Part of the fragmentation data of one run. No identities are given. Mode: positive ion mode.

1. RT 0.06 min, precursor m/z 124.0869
41.989 9
42.035 47
66.031 27
66.959 10
81.061 13
82.871 9
83.058 100
83.091 16
90.915 9
124.084 69

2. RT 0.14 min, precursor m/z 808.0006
223.190 10
265.889 9
320.045 9
414.371 9
662.024 9
674.617 9
711.772 13
716.884 9
722.895 9
807.996 100

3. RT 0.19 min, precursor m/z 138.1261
53.036 9
76.986 12
82.014 10
82.062 9
88.107 9
96.083 100
115.868 9

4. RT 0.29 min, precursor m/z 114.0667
40.105 11
44.050 100
44.070 16
44.085 9
44.204 18
46.036 9
49.271 9
50.627 11
62.518 10
76.750 9

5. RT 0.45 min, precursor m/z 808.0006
111.971 27
241.052 10
298.097 10
299.793 11
391.031 10
561.220 9
628.554 11
649.624 11
780.613 22
807.989 100

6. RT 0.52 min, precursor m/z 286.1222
44.047 6
45.034 29
72.045 41
85.025 7
88.021 16
101.033 7
112.047 5
115.050 100
125.003 9
127.019 22

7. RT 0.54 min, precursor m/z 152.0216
58.067 47
76.074 100
93.033 64
109.940 33
137.975 29

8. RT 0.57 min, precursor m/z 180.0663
41.035 3
77.039 86
79.076 4
80.044 2
105.033 100
105.113 3
106.035 11
115.037 2
120.080 2
162.082 2

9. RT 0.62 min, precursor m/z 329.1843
56.971 24
91.055 53
139.003 37
148.072 33
162.052 63
164.064 27
191.085 20
216.852 20
251.089 28
329.180 100

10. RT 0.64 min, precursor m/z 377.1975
44.041 25
45.033 5
56.043 9
73.052 6
117.059 13
130.076 49
134.084 21
160.098 39
234.137 100
303.156 16

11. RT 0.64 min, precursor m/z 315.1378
85.018 47
86.020 37
102.027 52
124.994 56
130.044 100
165.091 19
176.038 46
181.064 20
191.104 24
215.093 17

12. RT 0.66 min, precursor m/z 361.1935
107.079 29
119.080 31
121.058 43
147.071 100
171.071 54
173.085 28
223.101 37
237.110 24
265.149 25
274.128 30

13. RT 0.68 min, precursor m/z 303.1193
91.051 14
103.056 19
124.071 30
159.038 73
180.032 7
180.093 9
200.091 11
207.061 100
226.118 14
243.136 12

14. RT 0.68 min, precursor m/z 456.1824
86.093 3
114.087 98
115.084 4
115.105 2
136.043 14
229.041 5
343.111 100
343.267 3
343.316 2
456.187 4

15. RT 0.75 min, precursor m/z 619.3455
148.072 11
202.084 34
207.967 5
299.131 5
315.166 100
327.160 39
343.109 7
443.188 4
601.331 5
619.339 29

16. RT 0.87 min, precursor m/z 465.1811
67.059 29
136.109 24
155.033 26
257.049 26
331.132 100
369.177 92
369.218 24
377.093 61
391.224 24
433.147 49

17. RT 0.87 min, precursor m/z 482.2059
117.008 21
211.078 12
321.019 10
331.129 100
377.076 11
387.195 47
409.045 10
409.122 17
433.153 42
465.173 23

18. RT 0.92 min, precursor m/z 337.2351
43.017 24
129.050 33
142.069 21
142.091 17
159.078 56
165.085 41
174.018 27
252.100 17
301.210 17
337.238 100

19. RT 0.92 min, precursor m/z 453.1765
103.035 100
132.097 33
140.066 44
159.076 53
170.069 21
264.067 24
291.166 27
318.335 44
326.926 23
332.360 27

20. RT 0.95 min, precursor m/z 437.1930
83.024 8
226.252 7
254.192 3
259.100 7
281.966 4
289.098 4
289.140 4
303.110 20
324.245 8
437.194 100

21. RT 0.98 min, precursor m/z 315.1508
40.997 32
84.068 38
102.040 68
105.033 79
125.004 37
130.055 45
144.074 100
223.132 46
224.097 38
283.771 33

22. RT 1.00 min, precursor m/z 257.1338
42.035 4
44.050 9
79.061 4
86.059 100
86.090 13
90.059 10
91.050 12
107.041 4
107.079 8
149.101 4

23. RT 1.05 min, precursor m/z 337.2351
95.027 25
95.088 47
129.050 48
135.129 15
153.874 15
167.072 14
193.113 32
207.070 100
316.776 13
337.231 57

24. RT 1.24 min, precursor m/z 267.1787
43.052 38
69.024 7
80.969 16
98.984 100
149.099 7
166.063 10
168.078 17
182.096 11
183.085 43
259.244 6

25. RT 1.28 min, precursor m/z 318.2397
48.932 14
60.040 33
67.056 27
97.064 31
122.892 15
147.080 55
170.041 100
199.130 37
230.745 19
258.827 15

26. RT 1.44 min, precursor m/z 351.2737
83.020 95
83.053 27
83.080 34
93.075 32
93.105 14
156.113 16
311.169 36
343.149 14
344.963 18
351.273 100

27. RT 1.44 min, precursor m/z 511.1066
96.074 31
305.128 50
305.164 18
315.056 41
399.072 19
415.113 15
449.193 14
450.193 59
471.179 17
511.106 100

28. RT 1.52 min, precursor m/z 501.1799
140.065 8
140.098 6
165.024 9
200.849 4
223.895 5
249.054 5
310.267 4
353.170 6
448.209 4
501.181 100

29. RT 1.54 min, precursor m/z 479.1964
83.051 52
117.008 100
127.015 22
147.026 30
159.063 22
179.069 25
206.977 19
273.034 34
353.181 39
391.179 18

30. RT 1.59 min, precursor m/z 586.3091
104.108 37
146.979 14
147.073 9
177.116 11
437.191 16
459.247 100
460.254 13
518.318 88
518.379 19
519.323 17

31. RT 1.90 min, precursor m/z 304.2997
43.053 40
71.084 53
80.051 57
135.110 7
147.047 8
181.903 6
194.203 23
198.018 6
209.073 8
304.301 100

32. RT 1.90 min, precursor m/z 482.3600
60.081 13
73.032 6
86.093 24
104.107 100
124.998 13
184.071 8
191.092 4
282.851 6
465.164 9
482.361 18

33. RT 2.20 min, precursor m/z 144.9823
62.930 100
62.950 24
70.005 9
84.958 51
103.138 8
103.956 22
123.837 9

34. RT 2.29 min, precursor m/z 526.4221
45.032 84
57.068 34
86.108 19
89.064 100
123.078 24
133.102 20
184.068 34
185.069 40
186.082 19
327.190 22

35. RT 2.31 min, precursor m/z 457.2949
50.077 14
61.000 10
202.110 11
334.111 11
341.818 23
386.230 10
395.360 33
410.067 11
418.186 16
457.290 100

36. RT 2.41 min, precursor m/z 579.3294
49.009 8
296.144 8
333.775 6
365.451 6
407.919 6
454.428 7
476.234 9
480.699 8
535.501 7
579.332 100

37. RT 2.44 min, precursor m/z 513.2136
96.916 16
124.073 8
171.873 10
209.082 8
253.158 9
257.010 13
269.194 26
288.976 9
416.109 9
472.188 100

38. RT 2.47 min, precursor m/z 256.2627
41.041 15
43.059 38
45.032 11
57.072 100
86.062 37
87.064 28
88.077 21
105.072 16
116.105 13
200.819 22

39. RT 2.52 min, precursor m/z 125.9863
40.968 36
40.983 23
54.982 15
55.031 100
81.040 15
81.076 18
83.099 35
84.960 39

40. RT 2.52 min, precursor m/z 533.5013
121.902 8
231.195 17
233.116 9
246.231 9
275.192 9
278.242 100
278.275 51
354.131 9
377.073 12
411.920 16

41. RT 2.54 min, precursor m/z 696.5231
87.046 76
177.108 84
181.128 33
206.214 31
288.913 33
309.271 100
310.284 23
441.314 22
584.829 55
679.497 22

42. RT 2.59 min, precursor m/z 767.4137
132.140 3
184.983 2
276.254 1
390.248 2
391.088 2
588.793 2
652.044 2
725.896 2
764.942 2
767.415 100

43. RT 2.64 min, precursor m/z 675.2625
95.985 6
133.062 5
168.955 5
255.128 5
259.234 5
315.026 8
463.726 5
607.382 5
623.038 5
675.258 100

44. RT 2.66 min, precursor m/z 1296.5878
565.133 2
659.286 100
659.503 3
659.789 2
660.286 38
660.443 3
661.307 3
977.436 9
977.935 43
978.444 10

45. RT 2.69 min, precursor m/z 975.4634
634.896 5
637.306 96
637.516 3
638.299 27
639.302 9
639.342 6
659.291 100
659.412 6
660.289 23
721.276 3

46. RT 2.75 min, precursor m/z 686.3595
116.054 11
143.091 6
305.161 13
369.177 24
407.193 5
613.267 16
653.172 5
669.332 100
669.410 22
669.575 7

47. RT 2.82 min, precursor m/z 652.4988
123.117 5
133.087 17
149.102 7
184.072 6
309.280 100
310.276 11
310.941 8
353.293 12
441.377 5
566.315 7

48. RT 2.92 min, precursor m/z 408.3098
81.018 100
89.059 6
94.026 23
108.042 8
122.052 9
136.082 7
206.122 10
206.144 9
250.177 41
266.177 15

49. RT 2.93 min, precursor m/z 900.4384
78.922 3
234.829 3
236.231 4
346.317 3
514.955 3
715.949 3
827.239 4
867.241 3
891.337 5
900.441 100

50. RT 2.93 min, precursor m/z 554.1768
73.044 23
207.033 14
223.061 34
266.998 19
281.053 42
282.044 8
297.076 11
355.071 100
356.062 10
371.102 26

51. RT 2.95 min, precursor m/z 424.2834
124.011 100
171.196 27
187.202 35
235.162 70
236.223 29
255.925 32
279.761 29
329.299 32
345.121 31
372.769 31

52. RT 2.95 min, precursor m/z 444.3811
45.048 11
57.065 2
59.062 100
89.934 4
121.057 8
212.107 3
239.999 10
277.211 5
311.303 11
337.322 2

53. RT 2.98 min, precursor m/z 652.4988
81.067 3
95.088 3
133.087 3
151.149 9
177.112 10
198.147 3
309.278 100
310.053 3
310.282 6
329.205 3

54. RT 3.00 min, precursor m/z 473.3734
64.976 62
179.093 19
191.109 100
191.162 22
210.102 38
258.948 15
356.168 19
379.866 21
427.002 17
470.251 17

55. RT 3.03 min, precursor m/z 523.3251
184.085 21
252.005 35
252.290 12
258.120 22
305.998 20
306.293 12
404.272 12
463.295 70
463.477 12
523.319 100

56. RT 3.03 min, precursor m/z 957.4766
138.167 2
348.973 2
438.978 2
594.181 18
594.351 2
594.485 2
727.474 4
770.111 2
953.614 2
957.468 100

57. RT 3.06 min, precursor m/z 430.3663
45.043 21
57.073 11
81.071 31
83.025 10
117.058 18
237.150 14
251.196 20
310.206 29
311.288 100
373.695 16

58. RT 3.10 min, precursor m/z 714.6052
85.101 6
173.039 9
258.014 8
327.286 8
371.289 5
426.324 10
427.324 100
428.331 13
579.529 25
679.570 47

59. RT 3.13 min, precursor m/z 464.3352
89.061 8
120.041 19
165.211 5
167.130 11
184.070 9
249.160 9
371.893 5
383.238 6
432.837 7
464.330 100

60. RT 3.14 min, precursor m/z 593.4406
117.052 49
180.104 56
180.139 22
182.134 12
249.944 12
391.350 13
465.483 25
538.938 11
557.452 19
593.445 100

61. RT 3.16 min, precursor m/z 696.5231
59.059 16
89.054 5
133.083 15
133.161 5
291.267 4
308.274 10
309.278 100
321.211 6
353.291 5
679.492 7

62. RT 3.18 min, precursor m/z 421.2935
83.081 17
95.084 9
117.053 18
136.139 11
146.976 13
214.976 8
339.293 9
361.267 34
361.344 11
421.298 100

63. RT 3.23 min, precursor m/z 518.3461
120.043 36
120.070 7
120.095 4
139.029 5
154.083 4
178.080 5
236.089 71
458.329 22
459.248 8
518.343 100

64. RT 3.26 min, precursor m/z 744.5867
71.089 47
89.059 80
101.056 33
133.086 93
159.092 27
167.077 19
177.106 34
485.328 20
727.542 35
744.586 100

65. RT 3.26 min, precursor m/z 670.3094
352.986 17
385.796 9
596.592 10
597.222 84
600.611 9
602.336 14
610.398 21
637.631 10
653.286 100
653.428 15

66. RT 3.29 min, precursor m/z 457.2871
57.069 33
81.067 29
114.086 25
149.008 46
270.245 19
281.266 16
290.170 16
345.162 31
356.196 25
401.220 100

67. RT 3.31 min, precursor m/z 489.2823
90.974 57
91.009 10
117.053 14
121.063 9
300.246 13
321.165 7
328.203 9
377.200 26
421.157 26
421.296 100

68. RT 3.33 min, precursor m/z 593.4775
89.054 69
95.090 60
123.117 100
131.087 47
149.127 43
303.176 55
389.339 63
403.341 45
435.332 49
445.357 39

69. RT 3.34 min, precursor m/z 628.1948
73.045 8
207.027 8
223.063 31
266.997 20
281.053 13
341.020 24
355.070 100
364.988 7
371.101 16
429.096 13

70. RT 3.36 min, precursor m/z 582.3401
72.080 24
114.067 14
141.162 33
202.045 100
202.083 20
311.288 10
331.357 12
352.825 9
516.897 8
582.338 58

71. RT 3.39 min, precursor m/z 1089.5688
140.072 5
301.107 3
416.209 4
436.320 6
468.225 4
631.220 3
793.488 5
845.587 5
900.641 3
1089.557 100

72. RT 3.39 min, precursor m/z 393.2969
74.973 12
133.108 20
155.969 12
166.987 15
206.770 23
286.273 11
296.698 12
311.137 12
379.990 13
393.298 100

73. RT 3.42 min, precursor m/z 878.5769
233.168 31
250.742 32
415.185 60
471.218 48
527.290 55
581.238 90
619.286 40
637.289 92
731.444 31
749.432 100

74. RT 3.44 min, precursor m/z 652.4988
67.930 4
89.062 16
130.154 5
133.088 12
133.111 5
301.880 8
309.279 100
381.309 10
408.245 5
573.259 5

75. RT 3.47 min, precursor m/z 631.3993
55.055 15
232.992 9
319.974 11
351.181 16
433.394 18
500.342 8
533.219 8
563.348 7
608.105 12
631.397 100

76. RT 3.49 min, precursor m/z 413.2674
93.067 7
99.125 7
171.004 25
189.015 100
189.078 7
189.170 6
212.181 21
301.137 52
301.298 10
413.262 86

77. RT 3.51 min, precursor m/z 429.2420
188.914 49
203.063 35
234.950 100
250.089 59
299.067 38
311.281 43
324.047 39
341.673 41
365.351 46
365.407 38

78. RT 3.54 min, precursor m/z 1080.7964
133.081 7
214.178 4
353.234 8
397.238 11
534.099 4
873.308 15
980.606 4
1064.758 4
1077.785 4
1080.801 100

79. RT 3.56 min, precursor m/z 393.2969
72.087 82
107.048 21
149.023 49
151.029 93
185.983 22
281.159 92
281.222 25
308.155 15
376.181 26
393.300 100

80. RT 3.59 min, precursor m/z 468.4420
44.051 40
59.061 10
62.061 23
81.067 11
83.081 15
102.089 18
311.294 52
328.337 9
368.350 100
468.442 61

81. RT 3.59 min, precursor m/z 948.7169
89.058 14
99.121 6
117.086 4
133.093 9
177.111 12
179.987 8
329.167 4
573.370 7
931.690 14
948.715 100

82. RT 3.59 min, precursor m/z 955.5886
59.048 3
145.111 3
205.143 8
289.245 5
381.211 3
388.412 3
774.633 3
862.575 3
867.981 3
955.594 100

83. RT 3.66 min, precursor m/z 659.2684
40.928 14
74.042 23
172.107 12
180.857 10
193.925 19
307.804 14
481.411 14
642.553 14
656.404 10
659.263 100

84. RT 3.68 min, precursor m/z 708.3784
44.051 6
88.077 100
88.119 12
175.100 8
208.126 10
423.956 5
424.003 5
588.710 7
621.309 8
622.299 5

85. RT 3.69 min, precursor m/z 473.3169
57.080 5
87.047 6
107.040 15
116.975 10
305.132 11
361.191 100
362.205 16
370.429 11
399.447 7
417.255 12

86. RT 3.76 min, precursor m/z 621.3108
57.070 15
223.049 52
271.200 17
279.110 30
335.174 23
433.147 25
453.118 39
509.182 100
565.237 38
621.312 85

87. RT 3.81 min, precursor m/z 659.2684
62.010 4
79.091 4
177.112 4
212.757 4
336.266 4
378.905 4
427.311 8
530.280 6
656.973 5
659.278 100

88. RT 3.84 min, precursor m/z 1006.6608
543.259 12
599.320 25
653.261 42
709.321 87
731.423 12
747.375 19
765.385 95
803.434 16
821.448 63
1006.661 100

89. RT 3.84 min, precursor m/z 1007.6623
635.250 28
653.262 50
654.259 23
709.321 60
710.324 63
765.387 63
766.385 92
821.441 30
822.451 65
1007.665 100

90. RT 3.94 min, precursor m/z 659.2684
120.087 72
161.083 21
244.010 27
253.853 13
327.353 12
355.289 14
399.275 14
410.196 13
488.832 13
659.277 100

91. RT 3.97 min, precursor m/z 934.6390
471.238 23
527.300 53
581.237 29
619.292 14
637.299 50
675.353 25
693.362 91
731.412 44
749.426 100
934.637 41

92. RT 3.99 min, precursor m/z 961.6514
45.045 93
85.973 2
450.027 3
467.007 2
539.685 2
591.715 2
611.560 2
638.370 2
749.456 2
961.651 100

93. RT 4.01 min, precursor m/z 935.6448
471.235 41
527.292 59
528.300 43
637.307 59
638.293 44
693.362 64
694.368 100
732.421 44
750.427 64
935.645 49

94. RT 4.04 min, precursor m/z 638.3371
57.071 11
241.188 19
297.113 11
335.174 46
453.120 25
509.187 100
565.245 69
565.334 9
621.309 99
622.293 11

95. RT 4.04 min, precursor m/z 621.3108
223.047 21
269.103 14
271.198 11
279.112 65
335.175 20
453.115 13
509.189 100
509.297 9
565.248 41
621.314 82

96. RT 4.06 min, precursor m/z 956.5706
121.101 1
318.895 1
369.034 2
444.895 2
448.671 1
689.381 3
744.878 2
950.531 2
954.960 2
956.568 100

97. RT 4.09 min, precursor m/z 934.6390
527.303 71
528.291 22
637.300 49
637.356 18
675.371 29
693.351 80
731.415 40
749.426 100
805.487 28
934.641 26

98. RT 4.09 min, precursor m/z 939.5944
107.070 2
245.214 2
276.999 2
357.262 11
357.361 3
586.398 2
661.391 5
750.207 2
844.841 2
939.595 100

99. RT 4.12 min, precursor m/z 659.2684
157.132 7
197.863 9
221.819 8
306.816 8
354.058 7
380.954 7
422.033 7
624.025 7
653.304 16
659.264 100

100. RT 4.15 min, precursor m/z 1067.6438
353.323 27
362.914 19
443.663 11
486.232 15
486.280 15
796.323 26
862.679 11
897.430 12
983.434 11
1067.638 100

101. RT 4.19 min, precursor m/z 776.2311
281.051 50
297.078 17
341.025 9
355.069 100
371.094 79
415.032 12
416.035 8
429.092 36
445.123 8
503.098 9

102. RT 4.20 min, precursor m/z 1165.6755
191.104 10
271.843 3
520.275 4
571.074 6
780.124 4
853.636 3
948.404 4
967.410 4
1139.184 4
1165.676 100

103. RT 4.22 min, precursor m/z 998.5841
40.957 1
83.106 1
175.130 2
237.150 1
304.315 1
582.967 1
745.657 1
831.634 1
994.179 1
998.585 100

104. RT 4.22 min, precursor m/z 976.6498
457.184 22
508.069 5
513.249 12
569.299 20
623.242 56
624.242 7
679.311 28
679.407 5
735.372 20
976.649 100

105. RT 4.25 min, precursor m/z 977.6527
457.185 57
569.309 45
623.265 24
624.248 45
627.866 21
646.760 18
679.308 40
680.328 25
814.444 22
977.653 100

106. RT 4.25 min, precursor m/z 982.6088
169.981 25
170.023 6
491.019 7
537.286 8
584.809 5
633.858 5
643.271 6
838.308 9
883.660 6
982.610 100

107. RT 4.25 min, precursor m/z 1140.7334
262.848 9
611.505 9
787.331 12
788.345 13
899.472 22
955.515 100
955.639 8
1011.569 12
1027.725 12
1067.626 11

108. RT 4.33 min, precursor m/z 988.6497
469.179 25
525.263 18
581.319 19
635.251 64
637.354 7
691.311 37
692.307 7
747.371 24
803.431 7
988.648 100

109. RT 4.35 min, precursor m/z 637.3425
83.050 57
173.041 13
229.099 25
281.130 15
311.144 16
323.182 15
353.185 38
367.200 17
431.175 69
637.342 100

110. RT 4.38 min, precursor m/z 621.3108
215.140 25
223.053 25
271.210 38
279.112 61
335.184 20
453.124 46
454.124 19
509.179 75
565.251 58
621.304 100

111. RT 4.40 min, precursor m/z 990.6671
471.204 35
527.265 23
563.223 6
583.321 21
637.260 45
639.378 6
693.324 32
749.387 27
805.455 6
990.666 100

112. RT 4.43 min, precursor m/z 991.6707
471.195 49
527.263 19
528.264 14
583.327 27
637.264 43
638.268 36
693.325 36
694.330 20
749.385 15
991.670 100

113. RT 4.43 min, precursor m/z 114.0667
40.094 10
40.755 4
44.050 100
44.080 11
44.100 5
52.850 5
55.057 19
67.255 4
70.275 5
108.653 6

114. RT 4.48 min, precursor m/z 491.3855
45.045 100
117.024 10
133.083 12
137.100 6
161.826 6
194.237 6
301.954 6
389.654 6
425.259 20
426.846 11

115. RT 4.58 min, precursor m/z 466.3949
52.972 17
83.894 14
127.929 14
152.034 19
181.128 34
202.923 14
394.900 14
407.490 14
450.142 29
466.389 100

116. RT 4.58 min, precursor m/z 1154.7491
175.894 4
675.355 4
691.333 6
727.262 9
745.284 16
745.349 5
801.349 18
857.415 9
913.480 19
1154.749 100

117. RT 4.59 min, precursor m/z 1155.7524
219.173 10
745.282 17
801.345 9
802.340 15
804.460 7
858.441 8
860.537 8
914.468 7
970.541 13
1155.752 100

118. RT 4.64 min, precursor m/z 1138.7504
563.215 4
619.274 4
675.350 5
729.291 9
731.407 6
785.356 16
841.422 12
897.472 13
953.547 5
1138.755 100

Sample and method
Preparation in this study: Urine frozen at -80 C; analysed by Q-TOF LC-MS/MS in positive mode; pooled group samples injected at two volumes.
Method: Q-TOF LC-MS/MS positive mode
Run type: pooled QC
Study: Metabolomics Workbench ST000329 - GNPS - Minimal change disease and focal segmental sclerosis in urine
MassIVE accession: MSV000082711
